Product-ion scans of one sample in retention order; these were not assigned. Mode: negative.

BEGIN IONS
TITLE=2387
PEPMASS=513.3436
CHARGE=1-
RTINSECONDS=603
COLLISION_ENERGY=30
98.008 105
140.929 91
216.965 106
513.347 999
END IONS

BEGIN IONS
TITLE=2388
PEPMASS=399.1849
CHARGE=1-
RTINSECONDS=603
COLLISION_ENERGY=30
163.146 5
189.003 5
193.132 5
376.332 6
399.185 999
END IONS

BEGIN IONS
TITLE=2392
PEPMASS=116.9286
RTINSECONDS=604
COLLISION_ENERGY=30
58.602 712
62.822 983
65.116 952
68.016 707
71.634 924
97.439 999
END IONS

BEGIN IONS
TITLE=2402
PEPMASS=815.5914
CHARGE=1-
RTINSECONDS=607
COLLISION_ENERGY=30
407.280 999
408.284 148
END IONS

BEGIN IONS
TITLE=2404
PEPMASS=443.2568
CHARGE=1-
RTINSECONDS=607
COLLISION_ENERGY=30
122.164 77
180.211 87
222.941 113
407.279 999
408.283 92
443.262 760
END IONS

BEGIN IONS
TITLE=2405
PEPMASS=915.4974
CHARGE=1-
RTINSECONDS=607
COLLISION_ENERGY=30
245.758 864
262.909 740
294.334 888
334.993 785
357.935 698
468.468 892
702.242 999
END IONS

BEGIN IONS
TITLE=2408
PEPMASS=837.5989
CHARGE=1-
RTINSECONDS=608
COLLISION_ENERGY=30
67.923 79
67.927 84
93.060 31
93.065 40
216.161 30
276.944 26
361.280 29
407.280 879
407.333 42
408.283 130
429.195 30
429.264 42
514.782 24
772.868 46
837.599 999
END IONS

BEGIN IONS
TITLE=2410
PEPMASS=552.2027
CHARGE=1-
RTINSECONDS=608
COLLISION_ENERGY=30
61.988 56
63.087 49
64.905 39
69.002 35
80.033 35
97.104 39
103.920 61
208.236 45
264.131 41
389.914 43
463.215 320
494.199 207
507.205 300
508.198 41
552.202 999
END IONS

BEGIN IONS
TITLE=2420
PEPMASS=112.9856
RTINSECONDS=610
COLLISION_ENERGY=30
56.429 185
67.949 479
67.953 999
70.437 186
97.437 349
97.443 419
END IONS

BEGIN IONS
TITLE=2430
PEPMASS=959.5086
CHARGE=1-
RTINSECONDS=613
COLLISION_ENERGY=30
74.914 584
95.025 537
193.204 550
223.078 744
318.922 688
385.376 617
507.234 637
684.316 697
772.200 999
907.278 624
END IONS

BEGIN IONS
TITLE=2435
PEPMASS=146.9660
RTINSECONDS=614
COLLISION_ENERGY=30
61.988 999
87.925 48
90.934 23
102.949 135
END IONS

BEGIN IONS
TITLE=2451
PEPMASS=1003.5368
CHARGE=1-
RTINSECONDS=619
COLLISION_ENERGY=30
208.217 704
219.984 728
222.218 846
334.269 759
389.158 647
556.325 777
592.225 821
772.226 999
END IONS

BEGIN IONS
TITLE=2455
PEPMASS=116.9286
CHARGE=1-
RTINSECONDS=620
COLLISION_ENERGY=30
52.858 883
63.992 703
67.564 847
93.702 999
95.859 833
END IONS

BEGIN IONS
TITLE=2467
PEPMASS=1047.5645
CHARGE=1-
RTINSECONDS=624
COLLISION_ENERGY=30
78.920 471
157.070 468
167.899 394
310.300 400
444.544 582
582.790 531
623.800 407
772.713 999
792.393 557
END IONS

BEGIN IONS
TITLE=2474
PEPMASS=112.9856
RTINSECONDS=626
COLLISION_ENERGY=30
70.379 995
102.021 999
END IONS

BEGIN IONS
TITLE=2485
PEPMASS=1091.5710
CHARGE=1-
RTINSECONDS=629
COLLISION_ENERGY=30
269.321 753
305.986 784
435.113 851
772.201 999
END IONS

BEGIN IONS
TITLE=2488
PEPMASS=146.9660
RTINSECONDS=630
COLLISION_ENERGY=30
61.988 999
87.925 41
90.933 23
102.949 150
123.946 41
130.958 22
END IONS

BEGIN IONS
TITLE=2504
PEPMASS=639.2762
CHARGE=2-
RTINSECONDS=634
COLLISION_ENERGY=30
89.024 46
103.003 23
113.024 410
127.040 59
131.035 21
149.045 21
175.025 150
404.194 160
404.695 32
439.321 191
440.325 43
550.254 32
616.273 999
616.775 420
617.277 106
772.327 22
809.414 36
END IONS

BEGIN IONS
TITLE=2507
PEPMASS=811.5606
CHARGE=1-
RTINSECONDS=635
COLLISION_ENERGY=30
67.962 22
405.264 999
406.268 140
811.561 24
END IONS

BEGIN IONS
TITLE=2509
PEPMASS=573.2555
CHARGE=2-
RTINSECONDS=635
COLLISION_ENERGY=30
85.030 69
89.025 105
113.025 111
127.040 77
131.035 66
193.036 190
211.930 47
226.921 46
338.174 188
379.227 51
428.273 47
439.321 222
461.199 172
505.195 64
550.253 999
550.757 294
874.228 51
1115.842 58
END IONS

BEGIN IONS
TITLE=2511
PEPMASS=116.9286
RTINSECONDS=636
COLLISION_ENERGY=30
53.118 986
59.321 999
86.013 970
104.014 994
END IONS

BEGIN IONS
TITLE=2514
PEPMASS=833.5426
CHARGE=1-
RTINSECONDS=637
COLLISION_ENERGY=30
233.877 116
405.266 847
427.248 577
488.396 116
514.129 113
772.500 111
833.545 999
END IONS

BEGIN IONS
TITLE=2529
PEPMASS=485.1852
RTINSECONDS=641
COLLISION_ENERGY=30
53.910 28
53.912 62
53.916 23
78.061 21
96.960 164
152.986 62
225.789 22
238.196 27
244.900 25
258.924 24
331.151 27
331.191 999
331.231 28
332.195 91
END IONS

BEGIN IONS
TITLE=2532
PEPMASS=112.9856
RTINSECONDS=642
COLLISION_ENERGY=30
63.617 977
65.714 999
91.858 923
END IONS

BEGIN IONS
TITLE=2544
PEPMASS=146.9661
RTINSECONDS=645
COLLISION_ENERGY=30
61.988 999
68.996 31
87.925 40
90.933 29
102.949 116
END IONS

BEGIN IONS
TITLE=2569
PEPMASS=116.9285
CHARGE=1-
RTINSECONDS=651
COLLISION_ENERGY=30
52.112 763
55.307 830
56.380 808
62.743 999
69.682 697
107.434 808
108.854 879
END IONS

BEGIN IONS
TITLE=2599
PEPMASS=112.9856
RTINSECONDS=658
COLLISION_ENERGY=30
50.082 957
52.128 999
98.514 964
END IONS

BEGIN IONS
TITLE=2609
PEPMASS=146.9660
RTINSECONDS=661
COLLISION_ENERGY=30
58.959 20
61.988 999
87.925 41
102.949 126
123.946 20
END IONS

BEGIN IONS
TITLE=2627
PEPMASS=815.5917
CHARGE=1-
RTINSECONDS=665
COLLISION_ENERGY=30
407.280 999
408.283 155
815.594 22
END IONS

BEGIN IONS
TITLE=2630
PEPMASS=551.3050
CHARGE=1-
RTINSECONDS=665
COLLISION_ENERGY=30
58.024 5
96.960 27
164.012 7
461.201 23
479.208 13
506.197 21
513.090 6
551.305 999
END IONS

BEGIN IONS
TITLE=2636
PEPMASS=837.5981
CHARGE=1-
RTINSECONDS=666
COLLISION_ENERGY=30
93.065 49
343.265 30
363.293 28
407.280 955
408.284 160
427.247 29
447.274 28
837.598 999
END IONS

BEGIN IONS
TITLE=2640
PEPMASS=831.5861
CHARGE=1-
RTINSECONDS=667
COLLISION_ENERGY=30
106.031 42
186.902 40
255.776 49
317.109 44
351.778 45
405.264 59
407.280 790
408.284 127
423.275 999
424.279 142
772.724 55
END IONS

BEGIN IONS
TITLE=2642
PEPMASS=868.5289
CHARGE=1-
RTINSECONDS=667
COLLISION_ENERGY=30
240.813 47
449.956 48
461.201 124
479.208 71
868.530 999
END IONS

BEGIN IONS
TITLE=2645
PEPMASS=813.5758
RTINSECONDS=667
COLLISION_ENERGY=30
361.275 24
405.264 999
406.267 143
407.280 226
408.283 34
813.575 21
END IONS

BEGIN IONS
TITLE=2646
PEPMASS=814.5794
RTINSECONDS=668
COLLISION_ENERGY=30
405.264 51
406.268 52
407.280 999
END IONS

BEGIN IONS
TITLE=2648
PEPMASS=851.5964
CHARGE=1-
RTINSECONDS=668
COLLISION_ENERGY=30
60.952 109
172.917 118
301.690 93
407.278 470
408.279 131
443.257 999
444.261 209
471.510 124
633.170 107
718.322 114
786.019 120
END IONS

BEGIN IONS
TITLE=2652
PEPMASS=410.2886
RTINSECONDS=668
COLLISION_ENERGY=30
67.915 14
67.919 17
96.960 6
245.837 6
326.256 6
328.270 7
344.267 6
346.277 11
366.301 9
410.289 999
END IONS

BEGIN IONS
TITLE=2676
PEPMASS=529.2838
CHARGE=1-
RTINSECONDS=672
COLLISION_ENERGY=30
58.920 20
61.988 49
96.960 32
172.099 18
332.991 20
529.283 999
END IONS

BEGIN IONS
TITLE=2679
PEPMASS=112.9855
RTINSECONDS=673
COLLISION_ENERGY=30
53.316 270
68.958 294
71.738 291
85.511 300
97.437 999
END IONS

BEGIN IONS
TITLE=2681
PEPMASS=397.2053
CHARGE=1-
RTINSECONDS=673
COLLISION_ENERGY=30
96.960 589
397.206 999
END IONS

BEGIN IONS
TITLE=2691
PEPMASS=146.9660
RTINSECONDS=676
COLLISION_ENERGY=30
61.988 999
87.925 42
90.933 29
102.949 85
END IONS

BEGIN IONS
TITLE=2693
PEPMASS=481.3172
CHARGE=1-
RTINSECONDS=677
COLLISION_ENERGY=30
73.029 548
96.960 218
278.181 58
300.146 59
363.254 277
390.105 61
419.284 68
481.320 999
END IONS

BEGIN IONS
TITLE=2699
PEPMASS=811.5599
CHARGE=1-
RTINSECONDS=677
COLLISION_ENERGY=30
405.264 999
406.267 134
END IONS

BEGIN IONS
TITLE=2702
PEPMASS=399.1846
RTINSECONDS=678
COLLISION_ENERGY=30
399.184 999
END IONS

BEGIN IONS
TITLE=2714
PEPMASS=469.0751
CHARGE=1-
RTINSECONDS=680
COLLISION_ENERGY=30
61.988 167
67.920 35
67.966 62
67.971 49
96.960 318
121.029 991
122.032 35
181.066 78
225.056 132
313.072 524
314.075 39
357.060 140
379.043 65
401.087 999
401.142 32
402.090 76
423.276 47
469.080 116
END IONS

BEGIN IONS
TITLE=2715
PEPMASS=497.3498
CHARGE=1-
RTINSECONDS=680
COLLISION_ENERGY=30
89.024 221
95.028 136
102.127 161
304.972 147
494.296 156
497.357 999
END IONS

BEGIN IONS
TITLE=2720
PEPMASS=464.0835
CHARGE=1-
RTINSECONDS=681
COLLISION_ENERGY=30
61.988 999
67.937 115
67.941 115
96.960 87
105.116 33
120.069 33
193.214 38
253.136 44
348.172 42
401.088 47
END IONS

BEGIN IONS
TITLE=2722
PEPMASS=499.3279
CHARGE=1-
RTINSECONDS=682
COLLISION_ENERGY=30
96.970 102
162.110 45
453.321 114
499.331 999
END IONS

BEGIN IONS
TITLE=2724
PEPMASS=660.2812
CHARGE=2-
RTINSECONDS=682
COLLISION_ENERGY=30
113.024 585
127.039 78
175.025 243
204.855 46
273.098 125
340.343 54
394.417 52
404.195 204
439.321 93
607.264 70
616.270 249
637.279 999
637.781 399
638.280 88
713.084 55
809.421 87
857.795 52
1215.553 77
END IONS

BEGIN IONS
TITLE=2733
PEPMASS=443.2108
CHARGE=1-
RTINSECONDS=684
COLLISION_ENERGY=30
60.986 9
96.960 18
110.052 9
350.020 10
375.138 11
443.210 999
END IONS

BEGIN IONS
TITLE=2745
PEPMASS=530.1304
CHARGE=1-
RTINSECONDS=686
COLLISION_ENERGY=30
61.988 259
68.082 740
76.020 113
84.009 999
89.052 128
96.960 170
114.882 116
323.867 141
END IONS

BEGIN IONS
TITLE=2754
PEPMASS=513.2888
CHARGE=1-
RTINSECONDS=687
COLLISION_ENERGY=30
56.978 31
57.034 77
67.944 245
85.034 36
87.970 35
96.960 310
120.013 115
121.029 162
151.896 33
187.084 35
236.241 37
313.073 63
442.188 43
445.113 111
513.284 999
END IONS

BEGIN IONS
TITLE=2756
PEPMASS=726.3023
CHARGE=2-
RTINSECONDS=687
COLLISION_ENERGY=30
109.029 26
113.024 419
127.040 48
131.035 20
175.025 159
404.195 71
405.140 140
439.322 196
440.324 40
616.271 35
616.772 22
673.287 24
682.295 58
703.300 999
703.427 20
703.801 643
704.304 119
809.425 62
END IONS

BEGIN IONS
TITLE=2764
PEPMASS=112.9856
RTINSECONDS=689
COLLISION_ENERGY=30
51.000 848
52.151 958
56.997 896
79.584 999
END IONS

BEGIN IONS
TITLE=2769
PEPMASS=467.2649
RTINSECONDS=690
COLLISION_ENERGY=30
67.971 44
67.975 103
96.960 999
365.233 32
390.070 20
421.202 30
421.259 608
422.262 66
423.317 21
END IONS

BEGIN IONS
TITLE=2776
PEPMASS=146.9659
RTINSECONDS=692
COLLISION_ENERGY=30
61.988 999
87.925 52
90.933 30
102.949 130
123.946 39
END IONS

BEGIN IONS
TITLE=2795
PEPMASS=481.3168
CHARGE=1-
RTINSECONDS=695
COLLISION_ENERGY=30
71.014 48
73.029 62
88.026 29
89.024 33
96.960 56
115.039 25
153.840 25
167.889 30
214.235 27
337.105 29
377.270 35
427.334 27
463.307 49
481.320 999
END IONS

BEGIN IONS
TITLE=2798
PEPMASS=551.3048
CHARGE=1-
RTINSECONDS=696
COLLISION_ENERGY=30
61.255 14
61.259 52
96.960 29
551.305 999
END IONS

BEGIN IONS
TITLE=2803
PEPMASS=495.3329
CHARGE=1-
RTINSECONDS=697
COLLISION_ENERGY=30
53.793 234
61.233 166
68.262 999
97.435 290
97.441 408
177.766 189
179.561 152
190.156 166
403.799 213
495.329 691
END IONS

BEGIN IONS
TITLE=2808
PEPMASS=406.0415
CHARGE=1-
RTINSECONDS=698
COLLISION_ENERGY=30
61.988 535
69.034 26
271.025 36
283.025 65
289.216 47
299.020 87
300.026 25
327.982 34
328.022 705
329.026 44
343.046 999
343.263 87
344.049 77
345.281 31
363.290 45
389.269 39
END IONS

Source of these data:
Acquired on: Thermo Scientific Q Exactive Plus
Accession: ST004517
